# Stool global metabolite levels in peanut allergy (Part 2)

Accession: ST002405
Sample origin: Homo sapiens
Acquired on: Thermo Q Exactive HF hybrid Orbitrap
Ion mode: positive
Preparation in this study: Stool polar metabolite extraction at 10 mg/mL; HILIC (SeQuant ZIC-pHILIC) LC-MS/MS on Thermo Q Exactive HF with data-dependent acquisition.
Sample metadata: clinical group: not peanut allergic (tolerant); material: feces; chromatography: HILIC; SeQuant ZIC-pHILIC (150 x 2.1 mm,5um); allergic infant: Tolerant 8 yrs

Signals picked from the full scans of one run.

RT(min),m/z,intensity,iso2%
7.52,132.074,2.5e5,-
7.52,138.026,2.0e5,-
7.52,209.093,1.4e5,-
7.52,144.081,1.4e5,-
7.52,379.297,1.2e5,-
7.52,199.108,1.2e5,-
7.52,249.096,1.2e5,-
7.52,138.055,1.2e5,-
7.52,279.133,1.1e5,-
7.52,311.135,1.1e5,-
7.52,180.160,1.0e5,-
7.55,268.120,4.5e5,-
7.55,174.088,2.9e5,-
7.55,177.095,2.8e5,-
7.55,234.097,2.3e5,-
7.55,73.029,2.2e5,-
7.55,174.023,1.8e5,-
7.55,194.102,1.7e5,-
7.55,275.137,1.6e5,-
7.55,326.143,1.5e5,-
7.55,305.172,1.5e5,-
7.55,210.113,1.4e5,-
7.55,275.140,1.4e5,-
7.55,181.098,1.4e5,-
7.55,120.066,1.3e5,-
7.55,275.072,1.3e5,-
7.55,515.295,1.1e5,-
7.55,313.138,1.1e5,-
7.55,233.093,1.1e5,-
7.57,282.153,4.6e5,-
7.57,214.108,4.4e5,-
7.57,268.122,4.0e5,-
7.57,258.096,3.3e5,-
7.57,244.140,2.8e5,-
7.57,162.059,2.4e5,-
7.57,136.999,2.1e5,-
7.57,100.076,2.1e5,-
7.57,214.090,1.8e5,-
7.57,171.150,1.6e5,-
7.57,154.054,1.6e5,-
7.57,183.071,1.4e5,-
7.57,342.141,1.3e5,-
7.57,272.124,1.1e5,-
7.57,266.123,1.1e5,-
7.57,237.124,1.1e5,-
7.57,303.157,1.0e5,-
7.57,291.107,1.0e5,-
7.60,300.157,3.7e5,-
7.60,244.130,3.6e5,-
7.60,337.198,3.4e5,-
7.60,300.154,3.3e5,-
7.60,213.087,3.2e5,-
7.60,138.116,3.0e5,-
7.60,244.128,2.7e5,-
7.60,221.092,2.7e5,-
7.60,102.055,2.5e5,-
7.60,264.143,2.4e5,-
7.60,244.138,2.3e5,-
7.60,210.076,2.0e5,-
7.60,279.066,1.8e5,-
7.60,203.092,1.6e5,-
7.60,223.136,1.6e5,-
7.60,236.185,1.6e5,-
7.60,235.129,1.3e5,-
7.60,382.169,1.2e5,-
7.60,255.097,1.1e5,-
7.60,515.301,1.1e5,-
7.60,225.124,1.1e5,-
7.60,240.088,1.1e5,-
7.63,233.150,6.8e5,-
7.63,197.093,6.7e5,-
7.63,239.115,6.4e5,-
7.63,250.127,3.9e5,-
7.63,247.153,3.4e5,-
7.63,337.195,3.3e5,-
7.63,276.109,2.8e5,-
7.63,270.119,2.0e5,-
7.63,370.206,1.8e5,-
7.63,258.099,1.8e5,-
7.63,98.097,1.8e5,-
7.63,300.338,1.6e5,-
7.63,344.212,1.5e5,-
7.63,344.216,1.3e5,-
7.63,211.133,1.2e5,-
7.63,301.152,1.2e5,-
7.63,288.107,1.1e5,-
7.63,195.113,1.1e5,-
7.65,152.071,5.0e5,-
7.65,194.082,3.8e5,-
7.65,238.073,3.4e5,-
7.65,214.071,2.8e5,-
7.65,206.157,2.8e5,-
7.65,223.071,2.7e5,-
7.65,201.087,2.3e5,-
7.65,260.150,2.2e5,-
7.65,187.085,1.5e5,-
7.65,221.093,1.5e5,-
7.65,245.138,1.5e5,-
7.65,188.139,1.5e5,-
7.65,186.042,1.4e5,-
7.65,215.066,1.4e5,-
7.65,239.132,1.4e5,-
7.65,123.041,1.4e5,-
7.65,160.061,1.3e5,-
7.65,303.154,1.2e5,-
7.65,128.071,1.2e5,-
7.65,264.180,1.2e5,-
7.65,404.165,9.9e4,-
7.69,189.123,6.6e5,-
7.69,157.061,6.1e5,-
7.69,247.155,4.4e5,-
7.69,238.075,4.3e5,-
7.69,130.059,3.9e5,-
7.69,250.129,3.8e5,-
7.69,276.107,3.4e5,-
7.69,159.066,3.4e5,-
7.69,202.071,3.3e5,-
7.69,259.091,3.1e5,-
7.69,234.135,3.0e5,-
7.69,260.159,2.9e5,-
7.69,229.144,2.7e5,-
7.69,194.103,2.4e5,-
7.69,206.050,2.1e5,-
7.69,317.184,1.8e5,-
7.69,219.098,1.7e5,-
7.69,254.112,1.6e5,-
7.69,163.133,1.6e5,-
7.69,164.067,1.5e5,-
7.69,254.114,1.5e5,-
7.69,257.142,1.4e5,-
7.69,116.107,1.4e5,-
7.69,227.128,1.4e5,-
7.69,284.112,1.3e5,-
7.69,291.155,1.3e5,-
7.69,220.155,1.2e5,-
7.69,328.139,1.1e5,-
7.69,325.084,1.1e5,-
7.69,223.108,1.0e5,-
7.69,301.174,1.0e5,-
7.69,253.082,9.9e4,-
7.71,267.135,6.2e5,-
7.71,129.055,5.5e5,-
7.71,81.034,5.1e5,-
7.71,219.134,2.9e5,-
7.71,198.113,2.8e5,-
7.71,259.094,2.8e5,-
7.71,132.075,2.3e5,-
7.71,306.192,1.9e5,-
7.71,116.071,1.9e5,-
7.71,317.181,1.8e5,-
7.71,219.098,1.7e5,-
7.71,100.076,1.7e5,-
7.71,316.098,1.7e5,-
7.71,210.077,1.7e5,-
7.71,196.061,1.6e5,-
7.71,224.091,1.5e5,-
7.71,228.124,1.5e5,-
7.71,333.133,1.3e5,-
7.71,232.130,1.2e5,-
7.73,144.983,4.1e5,-
7.73,219.135,3.9e5,-
7.73,316.102,2.8e5,-
7.73,231.116,2.7e5,-
7.73,284.136,2.2e5,-
7.73,83.050,2.1e5,-
7.73,200.128,1.9e5,-
7.73,286.130,1.8e5,-
7.73,229.117,1.8e5,-
7.73,285.107,1.7e5,-
7.73,306.190,1.5e5,-
7.73,279.063,1.5e5,-
7.73,283.128,1.3e5,-
7.76,211.117,5.9e5,-
7.76,182.093,5.9e5,-
7.76,196.097,4.3e5,-
7.76,123.055,3.3e5,-
7.76,204.123,3.2e5,-
7.76,233.101,3.0e5,-
7.76,267.098,3.0e5,-
7.76,260.148,2.8e5,-
7.76,267.096,2.5e5,-
7.76,259.178,1.9e5,-
7.76,294.153,1.8e5,-
7.76,308.135,1.7e5,-
7.76,233.099,1.6e5,-
7.76,266.175,1.6e5,-
7.76,150.077,1.3e5,-
7.79,243.135,6.0e5,-
7.79,287.122,5.8e5,-
7.79,254.101,4.3e5,-
7.79,232.081,3.8e5,-
7.79,232.083,3.0e5,-
7.79,294.156,2.3e5,-
7.79,331.099,2.1e5,-
7.79,228.050,1.9e5,-
7.79,142.050,1.8e5,-
7.79,86.061,1.8e5,-
7.79,227.104,1.8e5,-
7.82,299.123,6.1e5,-
7.82,116.071,5.6e5,-
7.82,227.110,4.5e5,-
7.82,287.125,4.4e5,-
7.82,123.056,3.5e5,-
7.82,328.158,3.4e5,-
7.82,291.069,3.3e5,-
7.82,248.114,3.0e5,-
7.82,70.066,2.7e5,-
7.82,271.070,2.0e5,-
7.82,207.349,1.6e5,-
7.82,208.776,1.1e5,-
7.84,272.114,6.1e5,-
7.84,192.123,5.9e5,-
7.84,243.133,5.7e5,-
7.84,437.094,5.7e5,-
7.84,299.125,5.7e5,-
7.84,203.139,5.6e5,-
7.84,186.113,5.1e5,-
7.84,254.103,4.9e5,-
7.84,204.087,4.4e5,-
7.84,228.051,4.2e5,-
7.84,217.118,4.1e5,-
7.84,260.162,4.1e5,-
7.84,114.092,3.9e5,-
7.84,84.045,3.5e5,-
7.84,328.162,3.3e5,-
7.84,259.175,3.1e5,-
7.84,296.135,2.8e5,-
7.84,129.055,2.7e5,-
7.84,415.113,2.5e5,-
7.84,322.138,2.4e5,-
7.84,326.146,2.4e5,-
7.84,290.125,2.3e5,-
7.84,266.176,2.3e5,-
7.84,130.066,2.1e5,-
7.84,180.087,2.1e5,-
7.84,261.143,2.1e5,-
7.84,226.143,2.1e5,-
7.84,168.090,2.0e5,-
7.84,175.116,2.0e5,-
7.84,86.357,1.1e5,-
7.84,321.106,1.0e5,-
7.84,70.692,1.0e5,-
7.84,107.872,9.9e4,-
7.87,82.066,6.7e5,-
7.87,231.045,5.7e5,-
7.87,208.114,4.8e5,-
7.87,171.113,4.4e5,-
7.87,130.439,4.0e5,-
7.87,200.128,4.0e5,-
7.87,129.736,3.6e5,-
7.87,140.034,3.6e5,-
7.87,134.060,3.6e5,-
7.87,365.157,2.8e5,-
7.87,167.057,2.7e5,-
7.87,207.107,2.7e5,-
7.87,224.092,2.5e5,-
7.87,289.140,2.2e5,-
7.87,96.217,1.8e5,-
7.87,294.094,1.4e5,-
7.87,245.151,1.1e5,-
7.87,304.138,1.1e5,-
7.87,86.355,1.0e5,-
7.89,116.071,4.1e5,-
7.89,203.140,3.0e5,-
7.89,145.050,2.3e5,-
7.89,369.129,2.1e5,-
7.89,107.868,2.0e5,-
7.89,301.089,1.1e5,-
7.89,208.096,1.1e5,-
7.89,194.085,1.0e5,-
7.91,216.087,6.7e5,-
7.91,162.113,5.9e5,-
7.91,217.119,5.8e5,-
7.91,202.108,5.6e5,-
7.91,213.099,5.3e5,-
7.91,187.108,5.0e5,-
7.91,322.142,4.2e5,-
7.91,346.171,4.1e5,-
7.91,365.154,3.6e5,-
7.91,310.148,2.9e5,-
7.91,211.068,2.4e5,-
7.91,129.625,2.4e5,-
7.91,226.144,2.0e5,-
7.91,214.119,2.0e5,-
7.91,187.072,1.2e5,-
7.91,309.143,1.1e5,-
7.94,130.140,6.3e5,-
7.94,346.174,3.1e5,-
7.94,353.170,1.9e5,-
7.96,130.032,5.7e5,-
7.96,188.129,5.6e5,-
7.96,167.057,5.2e5,-
7.96,186.077,4.8e5,-
7.96,129.762,3.8e5,-
7.96,130.412,3.1e5,-
7.96,130.050,3.0e5,-
7.96,130.067,2.9e5,-
7.96,348.175,2.4e5,-
7.96,278.125,2.2e5,-
7.96,310.149,2.1e5,-
7.96,132.075,2.0e5,-
7.96,130.193,1.9e5,-
7.96,130.054,1.7e5,-
7.99,214.108,5.8e5,-
7.99,296.132,3.0e5,-
7.99,134.081,3.0e5,-
7.99,123.041,2.2e5,-
7.99,175.108,2.2e5,-
7.99,206.045,2.1e5,-
7.99,130.120,1.7e5,-
7.99,224.140,1.6e5,-
8.01,244.119,6.4e5,-
8.01,130.440,6.0e5,-
8.01,129.735,5.5e5,-
8.01,196.097,4.9e5,-
8.01,130.140,4.9e5,-
8.01,171.085,4.8e5,-
8.01,230.103,4.1e5,-
8.01,320.078,3.0e5,-
8.01,290.122,2.6e5,-
8.01,139.018,2.4e5,-
8.01,212.113,2.4e5,-
8.01,153.066,2.4e5,-
8.01,180.066,2.1e5,-
8.01,156.066,1.8e5,-
8.01,209.128,1.7e5,-
8.01,77.757,1.7e5,-
8.01,371.183,1.5e5,-
8.01,129.842,1.2e5,-
8.01,306.117,1.2e5,-
8.04,130.051,6.4e5,-
8.04,236.113,4.2e5,-
8.04,138.116,3.2e5,-
8.04,218.138,3.0e5,-
8.04,278.122,2.6e5,-
8.04,245.112,2.6e5,-
8.04,148.061,2.5e5,-
8.04,308.206,2.3e5,-
8.04,239.102,2.2e5,-
8.04,260.112,2.1e5,-
8.04,132.130,1.9e5,-
8.04,112.051,1.9e5,-
8.04,320.182,1.8e5,-
8.04,126.056,1.8e5,-
8.04,158.049,1.6e5,-
8.04,233.150,1.5e5,-
8.06,144.066,6.3e5,-
8.06,135.102,6.2e5,-
8.06,167.057,6.1e5,-
8.06,214.107,5.0e5,-
8.06,204.086,4.8e5,-
8.06,230.101,4.7e5,-
8.06,192.124,4.6e5,-
8.06,216.088,4.4e5,-
8.06,231.171,4.1e5,-
8.06,192.087,3.2e5,-
8.06,218.139,3.2e5,-
8.06,172.061,3.2e5,-
8.06,82.066,2.9e5,-
8.06,215.139,2.9e5,-
8.06,152.129,2.4e5,-
8.06,247.165,2.3e5,-
8.06,169.061,2.2e5,-
8.06,228.088,2.2e5,-
8.06,162.113,2.1e5,-
8.06,215.103,2.1e5,-
8.06,249.122,2.0e5,-
8.06,228.124,1.7e5,-
8.06,284.113,1.6e5,-
8.06,190.017,1.6e5,-
8.06,254.114,1.6e5,-
8.06,291.156,1.6e5,-
8.06,245.148,1.5e5,-
8.06,350.145,1.5e5,-
8.06,268.119,1.4e5,-
8.09,192.087,3.7e5,-
8.09,250.127,2.7e5,-
8.09,213.099,2.4e5,-
8.09,234.096,2.2e5,-
8.09,214.090,1.8e5,-
8.09,190.018,1.8e5,-
8.09,276.109,1.5e5,-
8.09,211.109,1.4e5,-
8.09,224.112,1.4e5,-
8.09,248.148,1.2e5,-
8.12,216.099,3.3e5,-
8.12,118.072,3.2e5,-
8.12,181.053,3.1e5,-
8.12,434.277,2.8e5,-
8.12,190.091,2.3e5,-
8.12,278.112,1.8e5,-
8.12,257.112,1.7e5,-
8.12,248.150,1.5e5,-
8.12,308.123,1.3e5,-
8.14,117.782,4.6e5,-
8.14,231.170,4.3e5,-
8.14,213.088,4.0e5,-
8.14,118.392,3.8e5,-
8.14,216.097,2.5e5,-
8.14,245.114,2.4e5,-
